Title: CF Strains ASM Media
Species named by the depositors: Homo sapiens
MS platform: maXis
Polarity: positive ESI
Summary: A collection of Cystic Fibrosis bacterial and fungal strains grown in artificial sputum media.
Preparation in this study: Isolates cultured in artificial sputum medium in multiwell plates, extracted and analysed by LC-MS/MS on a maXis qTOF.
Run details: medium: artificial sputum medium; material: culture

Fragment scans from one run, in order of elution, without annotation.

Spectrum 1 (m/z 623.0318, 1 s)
623.032 / 100
540.004 / 81
477.992 / 37
455.990 / 28
558.025 / 25
393.974 / 20
413.977 / 17
206.971 / 16
414.862 / 16
480.005 / 15
416.950 / 14
352.941 / 13
371.967 / 13
290.946 / 13
475.981 / 11
415.964 / 11
248.928 / 10
391.974 / 9
414.980 / 9
411.979 / 9
311.942 / 9

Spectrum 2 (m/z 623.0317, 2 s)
623.032 / 100
540.008 / 80
477.988 / 47
475.992 / 35
455.987 / 31
415.977 / 29
393.966 / 25
413.972 / 23
540.986 / 21
501.546 / 20
558.025 / 19
573.146 / 19
478.169 / 17
187.977 / 17
351.964 / 15
457.964 / 15
310.998 / 15
478.998 / 13
354.942 / 11

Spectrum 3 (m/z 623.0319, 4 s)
623.034 / 100
540.006 / 67
415.976 / 42
558.024 / 39
477.989 / 38
475.997 / 28
393.969 / 25
455.989 / 23
289.944 / 19
407.321 / 18
353.958 / 17
378.990 / 16
191.927 / 16
238.794 / 16
503.320 / 16
291.942 / 15
269.938 / 13
373.963 / 12
395.955 / 12
520.007 / 12
541.009 / 12
351.956 / 11
391.977 / 11
336.947 / 10
602.032 / 10

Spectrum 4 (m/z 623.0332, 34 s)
623.034 / 100
540.006 / 89
477.992 / 67
393.971 / 42
351.961 / 40
558.015 / 39
331.966 / 27
123.995 / 25
478.997 / 24
541.011 / 21
602.011 / 19
415.973 / 19
285.953 / 19
391.971 / 17
411.987 / 17
108.020 / 16
325.303 / 16
270.929 / 16
287.852 / 16
395.963 / 14
538.007 / 14
475.990 / 14
477.220 / 13
270.993 / 13
457.975 / 13
559.018 / 13
353.964 / 13
373.968 / 12

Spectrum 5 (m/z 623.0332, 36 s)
540.003 / 100
623.033 / 69
477.985 / 49
558.019 / 42
455.991 / 31
351.954 / 31
415.976 / 27
475.995 / 26
393.973 / 25
413.977 / 23
269.941 / 21
559.016 / 17
331.951 / 17
86.039 / 15
127.990 / 15
186.961 / 15
349.976 / 15
329.956 / 14
394.971 / 14
432.024 / 14
122.990 / 13
125.993 / 12
353.976 / 11
352.947 / 11
391.980 / 11
290.979 / 11
289.939 / 10
180.896 / 10

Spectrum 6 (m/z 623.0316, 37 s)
540.004 / 100
623.030 / 100
558.020 / 61
477.991 / 42
415.971 / 38
333.951 / 28
393.969 / 27
475.992 / 26
289.949 / 26
455.986 / 23
391.969 / 19
329.973 / 18
413.973 / 17
571.543 / 17
350.906 / 16
320.804 / 16
352.949 / 16
621.133 / 16
414.963 / 16
291.933 / 14
559.011 / 12
541.005 / 11
332.944 / 11
416.967 / 11
351.956 / 11

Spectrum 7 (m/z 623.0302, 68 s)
623.031 / 100
477.987 / 48
558.014 / 45
540.006 / 39
393.968 / 18
353.951 / 17
353.960 / 17
415.971 / 16
185.946 / 15
351.959 / 13
541.002 / 13
411.980 / 13
475.998 / 12
296.876 / 12
455.978 / 12
348.864 / 12
395.971 / 12
320.854 / 12
457.982 / 12
275.924 / 12
386.206 / 11
311.933 / 11
593.621 / 11
616.213 / 11
268.998 / 11
331.951 / 11
539.868 / 11
454.022 / 10

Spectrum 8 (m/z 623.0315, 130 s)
540.003 / 100
623.034 / 85
477.991 / 43
541.003 / 31
475.994 / 25
558.020 / 20
353.959 / 19
246.920 / 16
455.993 / 14
287.962 / 13
424.898 / 13
557.000 / 13
415.974 / 13
270.007 / 12
395.973 / 12
230.039 / 11
278.099 / 11
106.011 / 11
398.960 / 11
466.973 / 11
402.111 / 11
419.967 / 11
125.991 / 10
182.088 / 10
289.000 / 10
248.985 / 10
425.812 / 10
533.216 / 10

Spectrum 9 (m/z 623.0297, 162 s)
623.030 / 100
540.005 / 64
558.010 / 34
393.975 / 33
477.988 / 28
125.989 / 26
475.989 / 26
311.955 / 24
353.953 / 22
332.937 / 17
331.946 / 16
455.978 / 15
432.082 / 15
352.942 / 15
415.966 / 15
289.946 / 14
356.851 / 14
459.025 / 14
384.841 / 13
394.979 / 13
129.103 / 13
294.831 / 13
413.979 / 13
182.120 / 12
316.939 / 12
392.045 / 12
376.965 / 12
494.007 / 12

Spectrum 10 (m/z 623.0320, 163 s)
623.039 / 100
540.008 / 55
477.986 / 45
558.015 / 39
475.999 / 36
415.967 / 28
393.967 / 26
455.991 / 23
457.043 / 23
413.984 / 22
416.954 / 21
274.935 / 21
376.028 / 20
288.071 / 20
442.767 / 20
168.002 / 20
156.988 / 19
496.046 / 18
182.085 / 18
246.920 / 18
421.173 / 18
480.179 / 18
490.717 / 17
287.937 / 17
293.015 / 17
580.211 / 17
274.902 / 16
561.028 / 16

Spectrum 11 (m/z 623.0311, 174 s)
623.032 / 100
540.005 / 86
475.990 / 35
477.986 / 26
558.018 / 25
416.953 / 25
351.959 / 22
222.098 / 21
120.082 / 20
444.886 / 20
336.957 / 20
332.980 / 18
311.947 / 18
287.942 / 17
124.000 / 16
487.314 / 16
168.071 / 16
457.995 / 16
158.879 / 15
216.221 / 15
291.937 / 15
353.954 / 15
412.000 / 15
455.998 / 15
99.043 / 14
142.944 / 14
345.361 / 14
619.880 / 14

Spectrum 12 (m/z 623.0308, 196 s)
623.033 / 100
558.020 / 57
540.004 / 51
477.989 / 40
455.987 / 35
352.940 / 29
415.976 / 28
298.193 / 25
416.292 / 22
249.005 / 21
252.932 / 21
372.985 / 21
328.949 / 20
229.150 / 19
394.960 / 18
251.138 / 18
280.138 / 18
291.944 / 18
372.866 / 18
504.436 / 18
196.097 / 17
249.092 / 17
198.896 / 17
292.916 / 17
342.092 / 17
364.815 / 17
456.763 / 17
476.202 / 17

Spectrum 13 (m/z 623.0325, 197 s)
623.036 / 100
540.007 / 83
393.970 / 44
477.990 / 44
475.986 / 41
355.970 / 35
290.933 / 29
330.176 / 27
140.054 / 27
484.056 / 25
116.960 / 25
351.956 / 24
621.367 / 24
352.942 / 24
539.944 / 24
293.928 / 24
540.992 / 23
503.129 / 22
620.995 / 22
345.757 / 22
561.005 / 22
255.010 / 21
438.074 / 21
278.965 / 21
289.942 / 21
332.850 / 20
476.992 / 20
245.934 / 20

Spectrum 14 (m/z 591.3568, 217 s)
372.097 / 100
294.120 / 32
373.102 / 28
213.069 / 20
374.094 / 16
240.071 / 13
133.088 / 12
182.027 / 11
173.092 / 11
430.230 / 11
187.068 / 10
376.904 / 10
159.066 / 10
246.171 / 9
322.095 / 9
465.994 / 9
295.183 / 9
294.051 / 9
160.043 / 8
191.020 / 8
298.082 / 8
253.134 / 8
373.193 / 8
121.041 / 8
159.092 / 8
327.224 / 8
280.161 / 8
103.048 / 8

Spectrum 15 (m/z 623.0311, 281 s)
623.032 / 100
540.010 / 87
477.994 / 47
415.971 / 37
558.013 / 29
393.956 / 25
413.018 / 22
475.984 / 22
289.944 / 20
291.941 / 19
413.983 / 19
331.946 / 17
476.092 / 17
372.222 / 17
435.973 / 17
534.130 / 17
559.043 / 17
334.920 / 17
157.043 / 16
186.169 / 16
394.971 / 16
455.993 / 16
416.959 / 15
173.079 / 15
356.011 / 15
541.009 / 15
158.018 / 15
534.332 / 15

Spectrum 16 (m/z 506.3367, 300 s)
506.341 / 100
330.981 / 92
318.945 / 79
175.033 / 71
290.055 / 67
134.998 / 64
193.105 / 62
336.837 / 62
353.103 / 61
315.123 / 60
159.117 / 58
246.982 / 56
333.180 / 56
341.221 / 56
352.240 / 55
381.417 / 55
95.086 / 54
199.059 / 53
402.908 / 53
250.868 / 49
285.127 / 49
337.202 / 47
234.873 / 46
373.035 / 46
465.016 / 46
372.947 / 45
456.941 / 45
309.932 / 43

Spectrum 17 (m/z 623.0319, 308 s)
540.007 / 100
623.029 / 63
477.992 / 54
456.000 / 34
541.000 / 29
371.003 / 24
558.019 / 24
393.968 / 22
602.021 / 22
367.051 / 22
231.867 / 22
329.963 / 22
211.963 / 21
344.811 / 20
316.943 / 20
101.020 / 19
400.777 / 19
413.977 / 19
603.036 / 19
267.966 / 18
331.955 / 18
387.138 / 18
157.100 / 18
338.960 / 18
279.084 / 17
418.217 / 17
476.011 / 17
287.964 / 17

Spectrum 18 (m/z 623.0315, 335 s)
539.999 / 100
621.416 / 89
623.031 / 86
558.022 / 79
477.987 / 67
393.968 / 58
541.012 / 52
332.930 / 46
449.132 / 40
120.078 / 38
311.934 / 35
343.182 / 35
266.991 / 33
84.077 / 32
329.951 / 32
250.793 / 31
274.926 / 31
195.105 / 30
265.269 / 29
506.286 / 28
448.795 / 27
478.987 / 27
319.269 / 27
333.955 / 26
232.755 / 26
520.832 / 26
621.506 / 26
397.489 / 25

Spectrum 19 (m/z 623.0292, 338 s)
540.004 / 100
623.031 / 85
621.421 / 65
477.985 / 56
558.017 / 37
351.962 / 33
457.983 / 31
331.944 / 31
611.919 / 29
316.038 / 28
610.184 / 25
110.069 / 24
245.937 / 24
248.137 / 23
181.916 / 21
228.123 / 21
291.931 / 21
175.099 / 20
349.976 / 20
393.967 / 20
366.058 / 20
534.103 / 20
332.995 / 19
475.990 / 19
560.976 / 19
164.919 / 19
479.026 / 19
181.048 / 19

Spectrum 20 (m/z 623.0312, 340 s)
623.028 / 100
621.412 / 62
540.006 / 43
204.961 / 35
457.980 / 34
558.017 / 34
413.977 / 34
410.162 / 34
455.987 / 32
99.044 / 30
248.974 / 30
475.994 / 30
316.933 / 28
477.984 / 27
289.065 / 24
228.132 / 23
291.941 / 23
393.974 / 23
223.012 / 23
249.897 / 23
334.939 / 23
395.961 / 23
399.155 / 23
371.963 / 23
541.018 / 23
172.996 / 22
212.911 / 22
285.013 / 22

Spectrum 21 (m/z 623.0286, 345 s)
623.030 / 100
540.004 / 80
477.984 / 50
247.007 / 25
558.019 / 24
155.101 / 21
135.000 / 20
168.002 / 20
455.995 / 19
585.168 / 18
518.719 / 18
475.993 / 18
524.480 / 18
374.969 / 17
271.148 / 17
331.188 / 17
195.121 / 17
289.971 / 17
439.802 / 16
538.001 / 16
265.952 / 16
267.195 / 16
421.027 / 16
282.281 / 15
353.959 / 15
441.263 / 15
619.396 / 15
267.947 / 15

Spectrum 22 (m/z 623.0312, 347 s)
623.030 / 100
540.003 / 61
135.000 / 35
477.984 / 31
455.978 / 26
113.061 / 25
331.956 / 23
204.983 / 22
442.700 / 22
393.973 / 21
133.064 / 21
402.805 / 21
475.993 / 21
264.997 / 20
303.118 / 20
246.923 / 20
477.513 / 20
250.915 / 20
295.228 / 19
393.117 / 19
507.561 / 19
558.018 / 19
620.404 / 19
120.087 / 18
453.191 / 18
522.302 / 18
285.974 / 18
415.973 / 17

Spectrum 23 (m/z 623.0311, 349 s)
623.030 / 100
540.005 / 69
558.021 / 38
331.956 / 36
454.187 / 35
477.986 / 29
351.957 / 24
559.015 / 24
274.942 / 19
421.994 / 19
137.017 / 19
243.099 / 19
243.142 / 18
247.989 / 18
541.004 / 18
563.186 / 18
413.972 / 17
425.985 / 17
455.992 / 17
291.944 / 17
610.410 / 16
329.952 / 16
415.976 / 16
210.983 / 16
371.153 / 15
190.043 / 15
176.987 / 15
248.917 / 15

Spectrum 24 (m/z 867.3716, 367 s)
453.167 / 100
454.170 / 26
455.167 / 16
437.196 / 8
456.166 / 8
453.226 / 6
438.200 / 3
438.022 / 3
457.728 / 3
457.167 / 2
349.916 / 2
728.132 / 2
439.198 / 2
479.291 / 2
437.047 / 2
618.090 / 2
297.133 / 2
643.864 / 2

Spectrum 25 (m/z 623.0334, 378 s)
623.031 / 100
540.006 / 53
331.955 / 38
477.985 / 38
393.975 / 34
413.974 / 30
455.987 / 27
475.997 / 26
351.960 / 26
558.018 / 25
563.026 / 24
415.978 / 24
249.997 / 22
310.924 / 22
289.105 / 21
349.972 / 20
405.494 / 20
267.134 / 19
413.268 / 19
168.002 / 18
410.151 / 17
295.740 / 17
463.171 / 17
404.186 / 16
112.109 / 16
478.969 / 16
126.991 / 16
275.163 / 16

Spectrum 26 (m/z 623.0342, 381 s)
623.033 / 100
475.993 / 59
558.015 / 49
540.000 / 48
477.991 / 37
413.975 / 36
393.967 / 34
274.936 / 26
211.038 / 25
541.025 / 25
299.943 / 22
415.965 / 22
167.016 / 21
478.978 / 21
324.132 / 20
418.002 / 20
494.936 / 20
395.968 / 19
188.034 / 19
309.982 / 19
158.041 / 18
493.992 / 18
506.165 / 18
291.938 / 18
410.973 / 18
358.160 / 18
407.169 / 18
542.025 / 18

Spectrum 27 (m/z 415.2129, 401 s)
133.066 / 100
134.068 / 26
106.072 / 23
344.058 / 17
109.064 / 15
153.090 / 15
77.038 / 15
264.269 / 15
357.163 / 14
136.051 / 13
151.074 / 13
275.136 / 12
107.085 / 11
131.068 / 11
373.143 / 10
286.229 / 10
367.219 / 10
256.860 / 10
399.254 / 9
265.278 / 9
164.932 / 9
289.135 / 8
320.936 / 8
251.133 / 6
280.277 / 5

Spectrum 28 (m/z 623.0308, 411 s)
540.009 / 100
623.038 / 73
416.959 / 44
477.989 / 37
331.965 / 35
184.167 / 32
182.155 / 29
165.944 / 28
228.120 / 28
365.017 / 27
480.272 / 27
619.363 / 27
212.914 / 26
350.047 / 25
455.991 / 25
403.116 / 25
277.043 / 24
141.087 / 23
325.196 / 22
413.975 / 22
204.967 / 22
225.990 / 22
292.924 / 22
320.019 / 22
384.062 / 22
603.325 / 21
558.997 / 20
365.359 / 19

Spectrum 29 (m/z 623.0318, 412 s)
623.027 / 100
494.008 / 26
415.974 / 20
540.012 / 18
226.980 / 17
203.053 / 16
142.951 / 16
452.736 / 16
129.100 / 15
558.022 / 15
529.720 / 14
621.163 / 14
394.166 / 14
476.000 / 14
269.942 / 14
288.994 / 14
437.891 / 14
597.261 / 14
475.209 / 14
315.186 / 13
391.983 / 13
336.939 / 13
112.048 / 13
313.231 / 13
337.958 / 13
349.972 / 13
473.374 / 13
82.945 / 12

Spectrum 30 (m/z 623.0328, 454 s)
623.035 / 100
540.006 / 43
99.997 / 42
585.182 / 40
234.949 / 38
565.808 / 36
301.108 / 36
558.027 / 36
476.003 / 34
269.952 / 33
494.009 / 32
191.966 / 30
140.005 / 30
416.881 / 30
417.823 / 30
97.097 / 29
308.269 / 29
311.952 / 29
356.413 / 29
619.352 / 29
227.958 / 28
451.227 / 28
456.007 / 27
478.009 / 27
512.891 / 27
243.940 / 27
323.288 / 27
351.972 / 27

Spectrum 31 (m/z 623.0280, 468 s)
623.032 / 100
393.972 / 56
540.004 / 50
558.018 / 45
333.950 / 44
145.057 / 42
244.925 / 42
457.970 / 41
377.182 / 39
314.202 / 38
200.174 / 37
620.443 / 37
455.984 / 36
621.371 / 36
180.891 / 35
477.990 / 35
185.083 / 34
227.933 / 34
274.932 / 34
278.135 / 33
448.369 / 33
147.997 / 32
573.365 / 32
311.293 / 32
621.183 / 32
270.010 / 31
476.001 / 31
455.557 / 31

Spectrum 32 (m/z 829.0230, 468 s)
184.073 / 100
309.277 / 47
310.285 / 36
321.246 / 17
185.076 / 17
287.155 / 14
159.100 / 13
614.315 / 12
689.640 / 11
342.199 / 11
248.992 / 10
688.618 / 10
690.650 / 10
419.238 / 10
133.081 / 9
177.110 / 9
367.146 / 9
506.805 / 9
437.238 / 9
653.321 / 9
819.047 / 9
265.256 / 9
353.215 / 9
540.807 / 9
635.478 / 9
105.133 / 9
375.215 / 9
461.982 / 9

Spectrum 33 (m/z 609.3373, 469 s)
609.341 / 100
247.245 / 16
493.014 / 13
549.370 / 13
265.172 / 13
184.070 / 11
134.016 / 11
216.932 / 10
391.235 / 10
422.382 / 10
536.544 / 10
607.579 / 10
164.929 / 9
284.262 / 9
148.043 / 9
229.129 / 9
553.295 / 9
232.851 / 8
364.918 / 8
404.090 / 8
261.105 / 8
565.519 / 8
223.888 / 8
348.289 / 7
426.231 / 7
601.314 / 7
431.921 / 7
449.725 / 7

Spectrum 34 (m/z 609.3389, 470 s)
609.341 / 100
208.757 / 9
570.322 / 7
151.116 / 7
280.234 / 5
333.278 / 5
363.245 / 5
365.297 / 5
136.037 / 5
209.081 / 5
315.197 / 5
240.145 / 5
243.291 / 5
249.215 / 5
137.835 / 5
209.108 / 5
427.520 / 5
482.202 / 5
311.330 / 5
115.073 / 4
415.243 / 4
532.390 / 4
184.072 / 4
339.241 / 4
439.210 / 4
607.349 / 4
573.546 / 4
411.847 / 4

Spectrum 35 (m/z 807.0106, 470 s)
309.277 / 100
310.282 / 38
133.083 / 30
689.625 / 19
188.102 / 17
613.434 / 16
265.184 / 16
247.279 / 15
481.258 / 15
761.504 / 15
239.157 / 14
481.195 / 13
667.856 / 13
711.052 / 12
375.208 / 12
528.160 / 12
185.805 / 12
179.178 / 12
477.235 / 11
797.021 / 11
247.237 / 11
177.114 / 11
255.083 / 11
311.288 / 11
596.716 / 11
271.227 / 11
283.177 / 11
353.203 / 11

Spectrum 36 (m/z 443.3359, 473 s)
443.332 / 100
102.094 / 17
85.062 / 15
135.003 / 14
125.089 / 14
286.128 / 14
138.136 / 13
300.294 / 13
280.997 / 12
399.234 / 11
342.324 / 11
440.421 / 11
82.064 / 10
301.146 / 10
87.045 / 10
341.329 / 10
441.405 / 10
169.070 / 9
340.324 / 9
256.275 / 8
400.232 / 8
441.355 / 8
199.149 / 7
263.298 / 7
185.053 / 7
387.279 / 5

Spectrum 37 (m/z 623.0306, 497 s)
623.030 / 100
540.003 / 76
455.986 / 42
149.015 / 36
394.976 / 36
349.965 / 35
277.142 / 34
476.003 / 34
621.426 / 34
329.916 / 32
352.939 / 31
477.985 / 31
415.967 / 29
557.963 / 28
412.913 / 28
179.104 / 27
326.175 / 27
324.204 / 27
576.597 / 27
269.935 / 26
371.965 / 26
414.045 / 26
567.034 / 26
301.149 / 26
508.548 / 24
123.039 / 24
170.199 / 24
617.582 / 24

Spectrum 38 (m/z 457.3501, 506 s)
457.352 / 100
261.128 / 22
330.382 / 14
331.224 / 13
161.122 / 12
233.106 / 12
105.035 / 12
135.116 / 12
196.039 / 11
202.105 / 11
370.361 / 11
365.233 / 11
396.946 / 11
396.261 / 10
414.081 / 9
185.083 / 9
337.271 / 9
349.961 / 8
335.106 / 7
453.909 / 6
180.947 / 5
382.194 / 5

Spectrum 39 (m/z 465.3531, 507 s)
368.352 / 100
311.295 / 84
102.092 / 41
465.355 / 29
328.318 / 24
203.183 / 18
209.085 / 17
404.335 / 15
111.116 / 15
321.307 / 15
164.940 / 15
311.345 / 14
109.097 / 13
233.164 / 13
450.434 / 12
326.136 / 11
264.273 / 11
133.979 / 11
391.177 / 11
96.921 / 10
143.084 / 10
111.091 / 10
394.364 / 10
345.975 / 10
175.073 / 9
353.272 / 9
412.385 / 9
459.418 / 9

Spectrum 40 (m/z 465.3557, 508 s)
311.297 / 100
368.353 / 84
465.354 / 46
328.318 / 23
102.092 / 15
182.024 / 13
164.924 / 13
312.292 / 13
235.114 / 12
353.272 / 12
123.114 / 12
175.146 / 11
175.036 / 11
191.067 / 10
369.359 / 10
463.325 / 10
166.039 / 9
100.075 / 9
313.214 / 9
225.041 / 9
450.434 / 9
185.957 / 9
201.129 / 8
371.766 / 8
184.073 / 8
321.283 / 8
329.324 / 8
354.337 / 7

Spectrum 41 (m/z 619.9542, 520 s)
117.095 / 100
119.100 / 91
493.036 / 87
586.901 / 87
166.090 / 85
540.038 / 84
232.094 / 80
586.515 / 80
258.808 / 79
414.130 / 75
198.860 / 72
559.025 / 68
191.061 / 67
617.582 / 67
307.115 / 65
342.876 / 65
504.008 / 64
168.077 / 63
464.241 / 61
500.982 / 61
321.978 / 59
393.307 / 57
262.196 / 56
291.215 / 55
484.957 / 55
233.173 / 53
269.149 / 53
459.065 / 52

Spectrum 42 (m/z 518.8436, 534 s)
516.382 / 100
349.133 / 68
204.131 / 67
471.137 / 62
402.989 / 60
157.086 / 59
362.042 / 58
379.154 / 57
270.315 / 56
183.009 / 54
155.104 / 52
406.352 / 52
134.025 / 51
222.890 / 50
182.896 / 48
298.348 / 48
402.359 / 48
381.290 / 47
517.254 / 46
397.370 / 45
216.149 / 44
257.084 / 44
342.943 / 43
353.335 / 43
333.007 / 42
344.893 / 42
515.398 / 42
331.148 / 41

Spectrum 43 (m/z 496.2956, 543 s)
494.566 / 100
496.297 / 46
271.338 / 5
270.316 / 4
348.197 / 4
137.062 / 4
138.144 / 4
229.193 / 4
256.262 / 4
454.879 / 4
160.966 / 4
169.119 / 4
321.233 / 4
271.315 / 3
398.369 / 3
308.702 / 3
172.124 / 3
364.194 / 3
462.294 / 3
243.137 / 3
283.314 / 3
440.224 / 3
404.474 / 3
494.662 / 3
242.282 / 3
493.531 / 3
487.903 / 3
371.249 / 3

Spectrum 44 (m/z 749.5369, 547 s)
749.533 / 100
381.398 / 15
633.316 / 14
366.249 / 13
680.321 / 12
400.729 / 12
465.298 / 12
730.549 / 12
233.183 / 12
265.159 / 12
417.186 / 12
436.749 / 12
607.590 / 12
378.322 / 12
415.193 / 12
109.110 / 11
692.439 / 11
242.849 / 11
304.970 / 11
375.000 / 11
520.401 / 11
116.994 / 11
676.970 / 11
738.981 / 11
186.071 / 10
251.915 / 10
509.454 / 10
302.897 / 10

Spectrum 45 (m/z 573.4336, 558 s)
573.433 / 100
184.073 / 14
267.131 / 14
166.947 / 14
490.290 / 13
215.107 / 13
257.183 / 13
315.222 / 13
301.208 / 12
185.887 / 12
459.380 / 12
371.161 / 12
549.278 / 11
251.830 / 10
365.226 / 10
571.340 / 10
230.235 / 10
278.799 / 10
468.835 / 10
420.481 / 10
529.167 / 10
571.297 / 10
302.835 / 10
309.034 / 10
414.753 / 10
496.361 / 9
417.722 / 9
438.012 / 8

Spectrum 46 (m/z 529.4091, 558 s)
529.408 / 100
117.091 / 12
131.096 / 9
400.677 / 8
371.172 / 8
275.150 / 8
469.326 / 8
115.962 / 7
332.887 / 7
140.983 / 7
342.781 / 7
184.891 / 7
311.169 / 6
313.129 / 6
356.893 / 6
512.401 / 6
164.116 / 6
283.284 / 6
459.001 / 6
495.275 / 6
409.073 / 6
358.153 / 6
526.614 / 6
290.063 / 5
342.273 / 5
390.324 / 5
485.303 / 5
179.085 / 5

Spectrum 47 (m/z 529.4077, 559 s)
529.409 / 100
297.168 / 13
237.032 / 13
215.165 / 11
527.307 / 11
242.152 / 10
143.084 / 10
182.888 / 9
486.306 / 9
486.021 / 9
527.366 / 9
325.278 / 9
522.007 / 9
213.018 / 9
401.183 / 8
526.609 / 8
245.155 / 8
136.009 / 8
258.971 / 8
369.214 / 8
176.063 / 7
226.803 / 7
277.142 / 7
485.241 / 7
347.259 / 6
202.105 / 6
475.257 / 6
242.842 / 6

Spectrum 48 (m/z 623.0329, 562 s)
623.031 / 100
415.971 / 57
477.995 / 47
541.007 / 42
258.821 / 31
540.010 / 31
574.351 / 31
121.017 / 29
332.963 / 28
340.363 / 28
548.910 / 28
621.416 / 28
619.367 / 27
561.024 / 27
191.025 / 26
267.944 / 25
455.985 / 25
619.439 / 25
184.891 / 25
282.318 / 25
311.948 / 25
620.357 / 25
475.990 / 24
621.351 / 24
269.994 / 23
247.936 / 23
374.866 / 23
389.202 / 22

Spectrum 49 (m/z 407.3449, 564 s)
184.072 / 100
185.075 / 23
182.126 / 16
147.116 / 15
162.047 / 14
235.181 / 14
405.172 / 14
111.994 / 13
241.095 / 11
363.193 / 11
124.998 / 11
151.148 / 11
152.105 / 11
172.112 / 11
265.280 / 11
235.209 / 10
266.277 / 10
355.217 / 9
360.325 / 9
204.097 / 9
346.131 / 9
98.981 / 9
363.041 / 9
271.142 / 8
265.224 / 8
271.250 / 8
348.305 / 8
264.276 / 8

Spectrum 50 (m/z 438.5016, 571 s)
438.504 / 100
342.229 / 9
242.290 / 9
275.229 / 8
181.078 / 8
215.261 / 7
287.091 / 7
88.075 / 7
356.150 / 6
206.226 / 6
214.251 / 6
436.209 / 6
93.065 / 6
208.095 / 6
369.424 / 6
210.121 / 5
135.001 / 5
383.225 / 5
298.313 / 5
181.978 / 4
156.143 / 4
393.969 / 4
184.980 / 4
270.314 / 4
257.266 / 3

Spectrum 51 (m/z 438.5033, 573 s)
438.502 / 100
242.289 / 10
236.057 / 9
127.040 / 8
169.194 / 8
271.001 / 8
254.144 / 7
180.998 / 6
235.163 / 6
268.080 / 6
138.906 / 6
214.256 / 6
186.223 / 6
418.372 / 6
423.286 / 4
224.975 / 4
340.352 / 4
423.343 / 3
396.443 / 3
436.454 / 3
